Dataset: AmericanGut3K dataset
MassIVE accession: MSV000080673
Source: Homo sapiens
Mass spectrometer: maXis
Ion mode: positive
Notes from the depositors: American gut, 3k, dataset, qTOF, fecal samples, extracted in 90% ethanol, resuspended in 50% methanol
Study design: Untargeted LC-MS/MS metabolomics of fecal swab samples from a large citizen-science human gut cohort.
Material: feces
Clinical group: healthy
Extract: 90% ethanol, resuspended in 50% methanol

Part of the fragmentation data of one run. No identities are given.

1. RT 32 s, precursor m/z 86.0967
86.0565 10
86.0965 100

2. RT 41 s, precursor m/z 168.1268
84.9595 15
89.0606 20
120.0820 4
123.9871 3
125.9857 5
133.0156 5
133.0828 10
149.0240 4
149.9774 6
151.0970 100
152.0985 11
153.0383 6

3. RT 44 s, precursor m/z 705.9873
89.1078 10
288.9315 6
292.9993 12
350.8116 11
405.8213 11
418.9543 7
427.0212 9
470.7848 7
508.1100 6
519.0944 8
559.9553 8
578.9452 13
580.6997 6
581.9877 7
584.9988 6
602.0171 21
615.7349 6
644.0152 100
644.1235 10
645.0114 16
645.8497 8
646.0021 6
648.0784 11
658.8369 7
677.1602 9
705.9789 49

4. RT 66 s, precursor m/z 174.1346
84.9385 13
86.0945 13
114.0928 98
115.0961 13
116.0719 12
128.0729 19
131.1177 100
132.0094 22
147.0267 14
156.1363 11
156.9664 14

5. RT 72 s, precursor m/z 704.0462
140.9455 10
214.8669 6
244.9206 8
286.9562 8
295.2021 8
338.9285 6
471.9417 6
478.9853 7
500.7484 6
569.0344 6
580.7972 6
602.0304 8
622.0463 6
643.9148 15
644.0176 100
644.9885 10
645.0197 9
676.0093 8

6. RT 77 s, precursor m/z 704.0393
85.0787 8
165.9405 7
288.9001 7
342.9973 7
408.9060 7
411.9842 8
502.0654 6
526.8803 7
552.7816 8
562.0016 6
592.3663 9
593.9895 9
602.0281 8
603.0302 9
611.1650 5
644.0133 100
644.9472 5
644.9949 30
677.0766 11

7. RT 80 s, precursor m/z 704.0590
186.9680 6
210.9147 6
386.9334 7
400.8339 7
444.9697 6
458.9111 7
474.8630 7
536.9191 8
539.8202 5
556.9003 5
615.8304 6
642.1719 6
643.9175 10
644.0138 100
645.0091 28
646.0205 5
693.9201 6

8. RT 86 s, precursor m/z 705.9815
80.9518 5
245.9957 2
272.8992 4
338.2034 3
444.9032 3
477.9804 3
489.0575 4
541.0382 4
566.6774 3
602.0189 3
605.1170 10
608.1073 3
609.8638 4
614.7637 3
616.9277 4
624.0329 4
625.6901 4
625.8601 3
643.9365 12
644.0110 100
644.2609 3
645.0079 14
646.0310 3
660.9099 4
664.9620 2
693.9922 3
702.9789 3
705.9850 25

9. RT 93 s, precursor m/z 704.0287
80.9484 6
82.9461 7
84.9614 8
272.9373 4
390.9773 8
392.9449 5
394.6785 6
441.0543 6
498.1155 6
518.0034 5
569.8355 5
571.8443 7
577.9689 7
602.0283 8
603.0127 7
605.0180 7
623.0485 5
626.1194 9
644.0114 100
645.0269 13
662.0012 6

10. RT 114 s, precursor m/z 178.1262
91.0553 94
93.0717 35
119.0497 100
120.0537 39
137.0064 28
155.0055 27
158.9597 22

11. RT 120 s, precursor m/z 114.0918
98.9460 7
114.0915 100

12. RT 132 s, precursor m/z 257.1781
89.0601 26
133.0849 22
151.0964 5
177.1115 8
195.1210 3
239.1492 100
240.1535 15

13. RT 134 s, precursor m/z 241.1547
89.0593 100
90.0634 40
91.0469 7
133.0853 69
134.0895 68
134.9026 6
135.0837 15
136.1040 7
136.9022 4
145.0627 4
151.0959 8
152.0952 5
178.1179 23
179.1223 5
195.1209 5
195.9895 6
196.1232 12
197.1355 6
199.9602 6
231.9293 8
239.1496 17
241.1518 24

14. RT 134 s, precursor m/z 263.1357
84.0783 2
89.0614 3
196.0963 2
209.1099 2
235.8980 2
261.0600 3
261.1328 100
263.1365 27

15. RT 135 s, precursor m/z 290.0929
85.0687 66
126.0890 72
133.0122 43
138.0927 45
184.0877 43
187.0723 70
198.8866 43
200.0161 45
223.1295 45
231.0816 49
232.0836 62
247.0863 45
251.0706 38
268.0880 60
285.9066 62
290.0901 100

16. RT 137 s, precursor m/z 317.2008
87.0434 100
88.0486 14
91.0747 4
131.0700 15
141.1290 4
149.1088 4
157.0866 8
161.0186 3
175.0961 69
176.1056 14
177.1156 6
192.9572 3
199.0871 3
201.1109 3
219.1267 11
221.1282 4
224.0945 4
231.0212 4
262.0273 3
263.1481 79
264.1093 5
264.1485 5
265.9803 3
266.9090 4
281.1672 6
298.1849 6
300.1395 4
301.1251 4

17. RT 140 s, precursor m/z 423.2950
103.0747 9
112.0826 15
117.9953 5
133.0875 8
148.0454 6
150.9865 9
202.8951 6
221.1333 7
223.0487 6
223.1413 100
224.1446 22
235.0180 5
281.0140 5
287.0132 8
304.8471 8
311.9313 7
322.9953 6
324.0864 5
327.2059 16
331.2067 9
344.2306 21
345.2401 6
345.9384 5
365.0688 8
404.1480 8
405.1370 14
407.2391 5
421.1607 6

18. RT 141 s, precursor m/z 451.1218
119.0625 6
130.9982 7
138.0552 6
142.9361 16
154.0466 5
166.0481 8
176.0347 5
179.1394 5
183.0353 5
195.0616 5
204.0287 8
212.0587 9
217.0264 8
223.0608 9
270.1541 6
271.0861 5
292.9613 5
303.0006 5
315.0218 7
331.1682 15
338.1474 10
362.9583 5
407.0738 7
407.8637 6
413.0433 6
434.9996 7
449.1318 6
451.1224 100

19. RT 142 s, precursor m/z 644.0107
133.0805 12
301.8499 6
320.0204 6
325.8974 11
345.1313 7
349.1195 8
360.0700 8
386.0433 8
389.1771 8
397.0061 9
423.0872 8
427.1313 9
428.8210 11
430.1621 6
444.7709 7
457.9891 6
463.0356 7
463.9807 8
485.9703 7
502.9513 7
557.1137 11
573.8312 9
582.8401 6
593.7224 7
602.0302 8
612.0492 7
640.9905 12
644.0195 100

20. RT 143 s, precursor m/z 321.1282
261.1322 4
275.1085 5
275.9759 2
319.1371 100
321.1318 29

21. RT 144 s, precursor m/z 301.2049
89.0600 26
133.0857 26
177.1119 13
195.1227 3
239.1483 2
283.1752 100
284.1784 16
285.1805 3

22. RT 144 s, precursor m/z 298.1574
89.0602 32
103.0390 5
133.0856 26
177.1119 14
195.1246 3
239.1480 3
283.1752 100

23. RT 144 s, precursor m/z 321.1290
261.1298 5
262.1322 2
319.1367 100

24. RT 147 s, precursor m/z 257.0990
123.0773 5
133.0933 10
223.0500 7
232.9308 9
237.1111 7
239.1512 18
243.0877 8
253.2053 13
257.1006 100

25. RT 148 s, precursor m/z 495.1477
87.0455 4
103.0756 3
110.9741 4
131.0872 3
133.0853 6
136.1196 4
180.1120 3
236.9489 4
237.0701 3
253.1078 4
309.1317 3
348.1421 4
365.1760 4
375.1779 3
376.2029 4
377.1715 3
401.0060 3
417.0792 3
434.9219 3
436.9596 3
443.9121 3
455.1550 3
477.2096 4
479.1303 3
479.2275 4
493.1370 4
493.1823 4
495.1505 100

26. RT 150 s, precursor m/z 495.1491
109.0046 2
142.9352 3
193.0517 2
195.0585 4
233.0796 2
239.0855 2
241.0788 2
275.2719 2
279.9612 2
283.1140 2
297.0712 2
305.0071 2
309.1326 3
332.1766 2
352.9358 2
373.1765 2
375.2055 5
376.1886 2
377.1961 2
380.0309 3
391.1949 2
395.2178 3
415.1959 2
415.2736 3
437.0498 2
479.2255 2
493.2760 2
495.1470 100

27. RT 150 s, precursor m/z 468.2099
81.0321 6
89.0600 24
90.0605 4
113.0614 5
133.0216 4
133.0832 38
134.0895 6
175.0923 5
177.1139 18
210.1109 6
219.1260 5
221.1317 5
224.0473 6
229.0467 5
290.1392 9
294.9911 6
330.9292 4
342.2095 5
371.2209 45
372.2357 18
383.0140 5
388.2571 100
389.2548 16
390.2268 6
393.2177 17
424.2516 6
427.3190 7
465.2600 8

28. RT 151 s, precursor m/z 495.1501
86.0964 4
135.0030 3
209.1191 4
224.8982 4
229.0352 4
245.9389 3
254.0004 3
286.1572 3
289.1259 5
300.0925 3
303.1404 2
305.0284 2
307.1092 3
317.0877 4
319.1345 3
321.0523 3
339.9749 3
349.1636 3
375.1989 13
391.2015 2
406.0553 2
413.3249 3
415.1861 5
457.0130 3
479.2190 7
480.2327 3
492.2607 6
495.1466 100

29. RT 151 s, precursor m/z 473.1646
131.0308 4
134.0876 6
167.0042 7
167.0493 7
169.0827 5
175.1481 6
177.1057 7
187.1080 6
199.0724 6
239.1322 7
261.0743 5
271.0073 4
285.7418 7
316.0899 6
343.1629 6
355.1915 5
361.1117 6
365.2697 8
393.2120 100
394.2118 11
395.2137 8
450.9469 8
471.1953 8

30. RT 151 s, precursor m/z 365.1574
155.0291 2
158.9648 2
165.0097 3
180.0669 4
182.9120 3
189.0778 3
205.0583 3
218.9595 3
231.0823 2
261.0694 2
279.1096 3
308.9813 3
320.1493 4
321.2159 2
363.1628 100
365.1576 75

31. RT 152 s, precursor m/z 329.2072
89.0599 93
90.0634 5
133.0856 100
134.0903 9
177.1120 42
178.1148 4
195.1239 3
221.1389 9
239.1504 8
283.1747 7
284.1772 2
327.2010 94

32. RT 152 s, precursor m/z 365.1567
305.1582 9
363.1623 100
365.1557 52

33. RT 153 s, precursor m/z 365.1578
305.1583 14
306.1604 3
363.1632 100
365.1592 20

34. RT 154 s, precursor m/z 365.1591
305.1555 13
363.1628 100
365.1612 9

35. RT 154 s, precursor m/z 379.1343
107.0866 5
115.9651 5
138.8529 10
178.0483 5
185.0715 6
189.0689 6
195.0468 7
202.9901 4
214.9527 5
216.1360 5
220.9165 6
223.0128 6
230.1709 5
237.0066 5
265.0946 9
277.0931 6
291.1239 5
316.9409 6
319.1353 15
320.1341 8
321.1223 6
331.1465 6
331.2165 5
332.1360 5
355.0218 5
356.2036 5
377.1418 83
379.1341 100

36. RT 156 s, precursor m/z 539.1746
89.0571 3
109.0058 3
113.0603 3
177.0363 2
177.1173 4
181.0168 3
219.0828 3
232.8887 3
239.0801 3
241.0832 2
243.1214 2
282.0652 3
295.1255 4
303.1807 3
379.0739 3
393.2122 3
415.1664 2
419.1668 3
419.1987 3
419.2247 7
437.2492 2
438.2484 5
439.2390 12
445.1185 2
523.2460 9
524.2583 3
537.2055 4
539.1741 100

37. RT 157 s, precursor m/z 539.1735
81.0670 6
133.0849 7
133.9850 5
142.0636 5
153.0356 9
239.0860 8
241.1065 6
251.0894 6
258.0742 5
261.1125 6
265.1026 5
267.0993 5
288.1596 5
327.0438 6
373.0541 7
383.0975 10
419.2253 26
436.9895 5
437.2416 25
439.2387 11
483.0616 6
503.2107 6
523.2469 24
524.2455 8
533.8909 5
537.1524 6
537.2567 6
539.1733 100

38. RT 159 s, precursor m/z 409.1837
407.1316 5
407.1885 98
409.1849 100

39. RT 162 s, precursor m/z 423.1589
81.0718 6
120.0796 5
161.9990 5
163.0258 6
189.0409 11
205.1441 7
211.0068 5
225.1089 5
231.0976 8
251.0878 5
251.1587 5
253.9865 5
257.0683 5
265.0969 5
270.9062 5
292.0693 5
319.1354 8
327.0088 6
333.6616 6
345.0047 10
363.1565 8
364.1765 7
365.1499 6
366.9873 7
421.1071 10
421.1696 100
421.2332 5
423.1609 94

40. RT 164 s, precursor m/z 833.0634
293.0134 100
294.0156 15
295.0101 7
311.0280 3
563.0420 16
564.0483 4
565.0424 2

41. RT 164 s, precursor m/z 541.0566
108.0463 5
156.0112 51
157.0114 6
271.0317 100
272.0328 12
273.0225 5

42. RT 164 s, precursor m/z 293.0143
84.0801 9
87.0440 7
98.0692 7
109.0997 8
115.9588 13
119.0875 9
123.1179 6
131.0314 5
133.0860 7
153.0482 7
204.1339 8
215.1267 10
223.1484 6
233.0728 5
246.1242 10
260.0699 10
280.8951 6
293.0135 100

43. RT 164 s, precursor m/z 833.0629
293.0136 100
294.0145 11
295.0107 6
296.0078 2
311.0225 3
563.0370 15
564.0335 2
565.0365 2

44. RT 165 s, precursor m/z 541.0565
108.0428 3
141.9770 2
147.1132 2
156.0104 47
157.0148 4
158.0138 2
187.8726 2
227.0974 2
269.1295 2
271.0314 100
272.0299 15
273.0313 7
275.0314 2
334.2273 4
339.0236 3
404.3894 2
459.2889 3
463.1445 2
477.2170 2
497.1544 2
539.0419 2

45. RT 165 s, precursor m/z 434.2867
89.0598 33
133.0858 38
134.0893 3
177.1122 20
221.1383 7
265.1646 3
327.2015 3
371.2262 4
415.2537 100
416.2573 26
417.2588 6
432.2803 34
434.2846 2

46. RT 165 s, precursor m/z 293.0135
118.9224 11
181.1216 10
184.0614 11
193.1323 12
220.9277 7
240.1566 6
246.1098 9
275.1055 11
291.1920 8
293.0146 100

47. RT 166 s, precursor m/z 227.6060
89.0559 6
111.0420 9
129.0314 9
130.0474 15
130.9926 5
139.0482 14
145.0172 13
148.0469 6
152.0593 7
155.1180 4
159.0317 5
161.0129 9
161.0689 48
162.8536 7
163.0299 19
174.0746 7
179.9476 4
181.0440 7
183.0775 65
186.9588 4
187.0999 8
189.0402 14
204.9751 6
205.0894 100
207.0546 22
211.0471 5
217.0733 4
225.0692 5

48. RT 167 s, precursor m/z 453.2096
393.2101 11
394.2151 3
451.2155 100
453.2130 35

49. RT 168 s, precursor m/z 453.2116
393.2089 11
394.2155 4
451.2150 100
453.2134 15

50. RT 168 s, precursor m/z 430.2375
87.0438 2
89.0599 31
103.0390 4
133.0857 33
177.1121 18
221.1377 6
265.1632 3
327.2007 2
371.2264 3
415.2536 100
416.2573 12

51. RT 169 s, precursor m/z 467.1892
108.0741 5
135.0061 4
137.0898 3
151.0130 3
184.0300 3
185.1279 3
214.9736 4
224.1360 5
229.0781 3
233.0727 3
275.1811 5
289.9827 5
292.1063 3
306.0367 3
312.9980 7
319.1350 4
335.0374 4
365.1566 3
379.0000 3
405.0130 4
407.1938 11
408.2061 4
411.0872 4
450.0746 3
458.6774 4
459.1874 3
465.1943 100
467.1830 49
